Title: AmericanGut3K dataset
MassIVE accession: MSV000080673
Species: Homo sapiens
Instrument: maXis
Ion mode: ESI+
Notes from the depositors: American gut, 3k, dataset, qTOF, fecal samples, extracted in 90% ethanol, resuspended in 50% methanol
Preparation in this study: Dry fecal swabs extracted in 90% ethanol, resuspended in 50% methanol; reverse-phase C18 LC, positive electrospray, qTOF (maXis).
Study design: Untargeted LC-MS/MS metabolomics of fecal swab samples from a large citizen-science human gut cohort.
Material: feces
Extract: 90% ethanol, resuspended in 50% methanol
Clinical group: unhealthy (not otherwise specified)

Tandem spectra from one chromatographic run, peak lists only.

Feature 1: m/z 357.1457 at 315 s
357.1486 100
314.1883 10
355.2508 9
109.1065 9
263.2280 8
315.1851 8
341.1816 8
266.8911 7
172.0047 6
342.8275 6
283.1846 5
317.0335 5
333.1770 4
293.0660 4

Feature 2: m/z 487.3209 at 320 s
487.3276 100
147.1169 18
419.1761 17
413.2625 15
233.1913 13
203.1518 12
426.1402 12
353.2433 12
173.1308 11
444.1653 11
175.1213 10
256.2130 10
323.2268 10
257.2326 10
351.2155 10
484.2519 10
197.0589 8
215.1802 8

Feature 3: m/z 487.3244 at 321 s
487.3271 100
444.1474 34
413.2529 28
353.2257 23
426.1431 23
247.1651 22
201.1632 22
215.1823 20
437.1902 17
163.1113 17
126.0982 16
367.1237 16
165.0903 15
175.1454 15
291.1955 14
293.2159 14
403.1325 14
485.2979 14

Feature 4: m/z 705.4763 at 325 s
357.2798 100
358.2823 16
355.2626 13
373.2708 13
356.2633 11
375.2827 8
371.1633 7
339.2669 7
359.2847 7
163.1489 6
337.2715 5
215.1798 5
357.1511 5
268.8930 5
338.2633 5
345.2133 4
703.3401 4
159.1213 4

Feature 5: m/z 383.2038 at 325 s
383.2033 100
324.1891 12
223.1734 11
97.0993 11
87.0449 9
185.1197 9
119.0860 8
177.1239 7
323.1820 7
193.0674 7
363.2191 7
311.1525 5

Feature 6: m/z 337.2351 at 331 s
337.2341 100
135.1420 8
223.2003 7
177.1189 7
255.2205 6
171.0103 6
129.0676 6
131.0844 6
200.1905 6
197.1901 4
255.1579 4
205.1181 4
212.1673 4
277.1277 4
283.1141 4
335.3075 4
103.0736 4
321.1994 4

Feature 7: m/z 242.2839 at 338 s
242.2819 100
85.1016 16
200.2042 11
119.0819 9
153.0919 8
95.0867 7
220.8706 7
81.0744 6
201.1204 5

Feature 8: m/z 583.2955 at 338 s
201.1645 100
523.2475 97
581.2895 58
463.2283 50
403.2065 44
524.2543 31
521.2745 23
343.1912 21
145.1001 21
202.1683 21
461.2439 20
159.1155 19
131.0848 16
199.1744 15
132.0904 10
172.1255 10
464.2389 9
143.0843 8

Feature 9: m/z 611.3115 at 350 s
611.3031 100
609.3251 49
608.3770 29
491.2595 27
551.2867 27
177.1147 17
608.8837 15
549.3078 14
89.0625 14
431.2409 13
552.2897 12
255.2335 12
489.2846 11
429.2639 10
492.2614 10
488.2780 8
131.0840 8
227.1821 8

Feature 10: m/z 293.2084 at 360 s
293.2056 100
133.0999 15
277.2156 14
133.9613 9
253.1305 8
111.0774 7
219.1828 7
132.0886 6
167.1002 6
135.0802 6
185.0837 6
107.0834 5
175.1118 5

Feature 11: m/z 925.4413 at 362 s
925.4493 100
865.4206 25
866.4146 19
867.3867 18
868.4218 15
807.3719 14
922.0144 13
129.0684 13
485.2756 12
806.4030 12
923.4825 12
747.3525 11
923.5708 11
196.1270 10
131.0726 10
349.2312 9
483.3084 9
867.4462 9

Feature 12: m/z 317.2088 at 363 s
317.2078 100
254.2462 54
255.2497 10
86.0601 9
218.1931 7
315.1775 5
263.1688 4

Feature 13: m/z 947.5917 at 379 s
947.5921 100
943.6408 6
944.6572 3
861.4855 2
945.6434 2
291.2334 2
886.4615 2
133.0818 2
273.2191 1
87.0448 1
292.2319 1
247.2081 1
862.4948 1
943.5673 1
117.0927 1
372.0522 1
767.4307 1
893.4640 1

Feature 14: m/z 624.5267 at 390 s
323.2559 100
622.0292 38
324.2594 18
540.0072 3
325.2635 2

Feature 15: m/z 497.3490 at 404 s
495.2928 100
375.2517 21
435.2725 17
133.0870 16
89.0582 15
486.3309 8
177.1122 8
102.0663 7
166.0906 6
265.1696 6
135.1179 5
495.8331 5
494.3215 5
376.2556 5
436.2691 5
233.2272 5
259.2410 4
315.2332 4

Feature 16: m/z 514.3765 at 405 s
89.0601 100
133.0835 87
177.1111 43
166.0920 32
210.1142 30
508.8380 26
188.1056 25
508.3364 22
511.3266 21
511.8208 21
375.2081 19
377.2135 18
221.1367 18
254.1417 17
276.1609 17
241.1486 17
315.2879 16
345.2462 16

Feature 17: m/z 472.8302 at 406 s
89.0586 100
373.2134 77
464.3133 62
254.1408 56
133.0879 54
177.1125 51
464.8192 37
155.1011 35
251.0411 35
166.0907 30
419.2297 29
362.2222 27
315.2874 25
85.0993 24
465.3184 24
95.0869 23
210.1190 20
188.1030 19

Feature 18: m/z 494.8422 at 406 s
89.0594 100
435.2690 74
395.2279 66
493.3123 64
133.0860 50
375.2521 44
486.3279 38
494.8420 34
177.1122 29
486.8369 29
221.1390 28
232.1329 26
395.7356 23
436.2682 17
210.1199 17
166.0891 16
183.2098 16
433.2919 16

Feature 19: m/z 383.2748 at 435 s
383.2805 100
381.3315 6
282.2790 5
95.0840 5
113.0605 5
213.0746 5
299.1452 5
172.1357 4
364.0409 3

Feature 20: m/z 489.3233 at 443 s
489.3232 100
89.0575 20
478.8400 19
210.1171 13
177.1158 12
283.2633 11
168.1162 8
90.0644 7
175.0944 7
481.2723 7
133.0858 7
384.2298 7
199.1259 7
299.2919 6
415.2490 6
239.1570 6
254.1445 6
357.2710 5

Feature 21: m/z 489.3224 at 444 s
489.3235 100
478.3418 21
89.0610 19
155.1023 14
316.7406 12
225.0982 11
283.2594 11
487.3062 10
177.1090 9
190.0853 9
188.1017 9
478.8392 9
481.2720 9
487.3590 9
351.7033 8
117.0890 8
298.1684 8
313.2276 8

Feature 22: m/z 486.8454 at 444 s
485.3453 100
133.0888 90
373.2135 84
175.1008 38
377.2141 34
294.0522 33
333.1985 32
107.0719 29
485.3033 29
188.0993 27
110.0361 27
289.1565 27
370.9924 26
374.2218 26
221.1353 25
232.1333 25
284.3016 25
146.0977 24

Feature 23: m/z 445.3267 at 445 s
133.0836 100
177.1144 52
155.1013 49
89.0613 41
85.1009 40
80.0535 21
199.1249 19
221.1505 18
102.0695 16
283.2604 15
340.2118 15
90.0628 13
319.2079 12
367.2747 12
442.3399 12
443.3166 11
425.3555 11
203.0773 10

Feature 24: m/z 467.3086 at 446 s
467.3081 100
188.0702 51
123.1237 22
465.3235 18
351.2091 18
456.3016 18
159.0909 17
89.0617 14
144.0787 14
464.8437 13
228.1709 13
283.2589 13
177.1121 12
205.0930 12
133.0858 11
146.0940 10
161.1373 10
189.1090 10

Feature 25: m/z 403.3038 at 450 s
283.2631 100
120.0820 33
284.2654 20
166.0838 17
203.1506 5
283.2110 5
165.0715 4
207.1783 4
270.8089 3
132.0561 3
137.1335 3
255.2649 3
196.1287 3
149.0579 3
221.2245 3
352.3142 3
147.0633 2
195.1266 2

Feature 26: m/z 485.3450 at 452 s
485.3457 100
482.4066 9
483.3965 9
139.0749 4
427.3343 4
465.3834 4
301.1686 4
83.0856 3
423.8253 3
227.2261 3
338.3214 3
175.1433 3
249.2216 3
132.0471 3
314.2323 3
425.3751 3
247.1776 2
468.3535 2

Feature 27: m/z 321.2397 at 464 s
321.2391 100
265.2483 15
209.1041 12
205.2010 11
149.1393 8
219.2081 7
319.1165 7
167.1433 7
153.1195 6
204.0990 6
97.1000 6
171.1380 6
319.3199 6
121.1006 6
275.1406 5
111.0770 4

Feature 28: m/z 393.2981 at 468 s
393.2978 100
125.1362 11
132.1031 11
373.3542 11
305.2552 11
272.1077 10
338.1961 9
133.0779 9
86.0968 8
368.1884 8
177.1115 7
255.0875 7
89.0576 7
191.0017 7
200.1150 7
391.2577 7
276.0434 6
156.1363 6

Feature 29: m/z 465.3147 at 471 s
465.3207 100
446.3599 20
405.2900 19
110.1063 17
119.0862 16
167.1046 16
427.3537 16
141.1657 14
157.1213 14
201.0851 14
428.1460 13
463.2569 13
245.1936 12
223.0452 12
316.1939 11
232.2052 11
311.2859 11
439.9992 10

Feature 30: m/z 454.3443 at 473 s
454.3423 100
255.2050 21
439.3216 18
171.1197 14
175.1441 12
325.2201 10
343.2258 10
311.2896 10
201.1604 10
276.1742 10
191.1366 9
376.3252 9
121.0974 9
143.0857 9
191.1785 9
203.0760 9
203.9311 9
207.2073 8

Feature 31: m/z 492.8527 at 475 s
311.2934 100
177.1125 22
297.2737 20
312.2971 19
133.0853 12
89.0610 12
187.1148 10
141.1293 10
175.1271 10
168.0425 9
161.1304 8
131.0870 8
437.3994 8
146.0971 7
199.1217 7
265.1641 7
473.3467 6
219.2101 6

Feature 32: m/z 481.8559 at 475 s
311.2950 100
312.2914 24
221.1397 15
231.1918 15
480.3082 15
85.1033 14
480.3373 14
213.2252 13
89.0607 12
375.2079 12
118.0849 11
176.1350 11
209.8853 11
479.3268 11
154.9955 11
466.1292 11
206.1204 10
437.2513 10

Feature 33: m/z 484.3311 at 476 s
311.2941 100
115.1114 16
482.4134 13
83.0876 13
185.1327 12
133.0856 12
97.1035 11
89.0575 9
312.2903 8
481.2570 8
283.1700 8
117.0828 8
358.2331 8
144.0788 7
95.0833 7
232.1915 7
85.0960 6
187.0728 6

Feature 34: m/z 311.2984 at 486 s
95.0849 100
85.1031 49
135.1133 42
93.0710 33
97.1022 32
294.2809 29
267.1466 28
309.3289 28
309.7132 26
89.0787 22

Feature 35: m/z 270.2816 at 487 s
270.2809 100
85.1026 18
253.1877 10
151.1088 7
98.1049 7
163.2043 7
122.1066 6
224.2396 4

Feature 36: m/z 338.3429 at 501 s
338.3442 100
139.1162 11
321.3102 11
100.0768 11
139.1450 10
178.1685 10
95.0109 8
198.1855 8
97.1013 7
81.0730 7
227.2294 7
121.1013 6
298.3060 6
172.0874 6
191.1767 6
241.2374 5

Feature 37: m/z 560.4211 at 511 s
117.0912 100
557.4420 94
175.1314 30
558.4480 29
233.1772 21
173.1528 20
86.0617 14
176.1397 12
131.0992 11
558.4128 11
247.1792 10
349.2566 10
311.2982 9
283.2658 9
160.1255 8
295.1819 7
133.0953 7
359.3760 7

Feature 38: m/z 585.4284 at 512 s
585.4365 100
582.4035 20
582.8972 14
583.4136 13
159.1187 5
199.1347 4
117.0949 4
161.1331 4
311.2883 4
135.1198 3
583.4769 3
345.3481 3
115.0811 3
249.2278 3
507.4998 3
124.0887 3
508.2779 3
373.7622 3

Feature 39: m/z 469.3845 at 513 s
469.3877 100
466.5334 26
467.5391 9
467.2664 5
467.3474 5
125.0927 5
130.0773 4
107.9658 4
169.1545 4
467.5016 4
227.1983 4
308.7924 4
137.0572 4
466.4719 3
145.0997 3
455.6548 3
141.1600 3
140.9620 3

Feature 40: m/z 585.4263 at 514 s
582.4000 100
311.2972 88
582.9005 88
345.3584 68
303.1794 59
124.0820 44
433.9792 43
109.1050 42
191.8043 37
581.9038 37
221.1340 36
583.4080 36
215.1282 35
166.1214 33
233.1774 33
525.4610 32
173.1460 31
141.0958 30

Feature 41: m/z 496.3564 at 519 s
496.3515 100
83.0860 50
421.3161 49
121.1052 47
255.2030 44
95.0862 42
325.2141 41
125.1370 38
375.3056 37
157.1054 34
494.4119 33
169.0995 31
187.0382 31
144.1150 29
289.2907 29
494.1440 28
111.1100 26
493.3501 26

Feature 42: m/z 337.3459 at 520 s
337.3429 100
97.1013 16
95.0847 15
85.1013 14
321.3099 9
83.0863 7
177.0910 7
81.0688 6
193.1998 6
240.2645 6
226.2162 6
229.1238 6
111.1160 6
151.0946 6
277.1159 5
217.0329 5
319.3002 5
149.1418 5

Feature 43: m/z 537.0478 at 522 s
282.2780 100
283.2852 47
117.0887 36
186.1223 33
339.3225 20
340.3256 18
175.1307 18
264.2425 15
99.0758 15
244.1680 15
215.1427 15
253.2394 15
383.2503 15
208.7625 14
100.0851 12
520.5157 12
535.4507 11
255.2040 11

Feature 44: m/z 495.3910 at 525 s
98.9838 100
435.3560 15
267.1726 14
436.3613 12
493.2333 11
493.4629 7
437.3939 6
457.3446 6
493.5547 6
87.0432 6
100.9893 6
454.3572 5
141.0564 5
310.2457 5
255.2347 5
424.4090 5
109.0989 5
85.1015 5

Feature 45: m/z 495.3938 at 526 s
98.9845 100
267.1710 16
116.9958 12
436.3621 11
457.3480 11
435.3524 9
156.9900 7
437.3640 5
255.2326 3
265.2563 3
493.3956 3
149.1279 3
87.0450 3
99.0808 3
311.1518 3
100.9881 3
111.1213 3
135.1174 2

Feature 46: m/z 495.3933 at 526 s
98.9840 100
435.3604 14
116.9951 11
436.3571 8
267.1746 8
283.2626 7
87.0453 6
457.3372 5
268.1733 5
85.1048 4
493.5559 4
285.1861 4
267.1508 3
156.9866 3
188.1539 3
232.1870 3
135.0021 3
265.2593 3

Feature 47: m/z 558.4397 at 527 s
124.0883 100
117.0918 18
215.1442 16
87.0429 14
233.1721 14
125.0889 13
556.4451 12
555.3972 11
203.1291 11
186.1181 10
214.1206 9
175.1321 9
291.2014 8
245.1732 7
283.2777 7
176.1373 7
211.1377 7
378.2175 7

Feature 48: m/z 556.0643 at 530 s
124.0873 100
186.1245 33
117.0902 32
175.1320 25
554.4324 21
233.1752 20
115.0732 19
291.2201 18
279.2332 14
273.1891 11
99.0779 11
81.0304 9
98.9847 8
152.9051 8
373.4032 7
540.2750 7
536.4482 6
244.1668 6

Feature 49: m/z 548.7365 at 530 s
117.0900 100
175.1306 74
233.1724 32
146.1113 31
546.3749 20
204.1553 19
274.9546 16
115.0735 14
108.0853 12
291.2147 12
312.3191 12
431.3150 12
545.3780 12
203.1203 11
349.2504 11
235.8581 11
546.9000 11
292.2181 10

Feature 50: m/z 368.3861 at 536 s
366.3685 100
355.0416 42
254.2463 35
271.2485 33
351.2954 33
269.1134 32
149.1283 30
144.1448 29
154.0791 27
366.0894 25
135.1187 20
147.1188 20

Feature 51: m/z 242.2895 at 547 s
85.1009 100
95.0803 20
195.1151 20

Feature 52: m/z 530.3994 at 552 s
430.3783 100
431.3831 50
165.0906 25
432.3853 10
198.9094 9
265.1149 7
166.0920 7
86.8953 6
164.0747 6
528.3902 6
145.0988 5
121.0685 5
266.1195 5
177.0917 5
185.0251 5
430.2927 5
387.3367 4
458.4110 4

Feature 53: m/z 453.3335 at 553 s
453.3323 100
187.0345 43
98.9834 21
188.0394 8
267.1665 8
332.1314 7
123.1150 6
393.3004 6
444.9388 6
305.1428 5
206.0472 5
257.2405 5
205.0274 4
450.3766 4
212.1746 4
355.2954 4
451.2182 3
436.3560 3

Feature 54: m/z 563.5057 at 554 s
282.2793 100
310.3113 86
561.3227 47
283.2810 25
327.3348 25
299.3044 25
281.2935 22
561.4858 21
561.3667 20
263.2348 18
309.3209 16
311.3144 16
457.2787 10
246.2345 9
310.1905 8
264.2402 7
560.5154 7
123.1191 6

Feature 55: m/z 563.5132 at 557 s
282.2795 100
310.3116 76
561.3256 67
311.3180 25
299.3080 23
283.2761 17
263.2334 14
327.3394 13
309.3264 12
561.4807 12
560.3735 11
279.2291 10
151.1510 9
88.0773 8
281.2868 8
109.1040 7
233.2326 7
87.0469 7

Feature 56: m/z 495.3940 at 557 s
98.9838 100
267.1712 49
435.3601 43
493.2340 16
187.0350 9
169.2057 8
264.2556 8
381.2628 7
123.1187 7
165.0898 7
268.1717 7
436.3515 7
349.2515 6
457.3409 6
377.1691 5
205.0391 5
198.1883 5
430.3868 5

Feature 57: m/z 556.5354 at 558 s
124.0875 100
556.5334 40
538.5237 31
87.0418 30
554.4409 17
125.0854 16
270.2912 13
539.5176 13
277.2178 13
285.2235 12
126.0662 11
175.1309 11
180.1098 11
554.3118 11
554.5634 11
121.1002 10
209.0110 10
281.2272 10

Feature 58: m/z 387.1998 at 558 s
387.2001 100
385.2534 24
96.0164 6
341.1977 6
372.2217 6
81.0682 6
89.0607 5
137.1281 5
340.2240 5
385.3683 5
265.1053 4
287.1457 4
83.0855 4
209.9837 4
339.3600 4
360.2041 4
383.2803 3

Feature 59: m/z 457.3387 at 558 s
457.3436 100
154.0123 7
117.0673 6
454.2734 5
455.3453 5
429.6775 5
223.1243 5
350.0316 5
437.3845 5
278.1844 4
231.1947 4
318.3149 4
193.1595 4
304.2242 4
317.2629 4
146.9700 3
393.3022 3
153.9060 3

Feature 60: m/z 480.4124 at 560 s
98.9839 100
116.9936 17
87.0468 12
268.1743 11
436.3682 10
447.1558 9
193.1581 8
278.1591 8
465.3769 8
267.1646 7
250.1561 6
423.4255 6
311.1343 6
190.0901 6
175.0509 6
284.2940 6
313.2652 6
435.3582 6
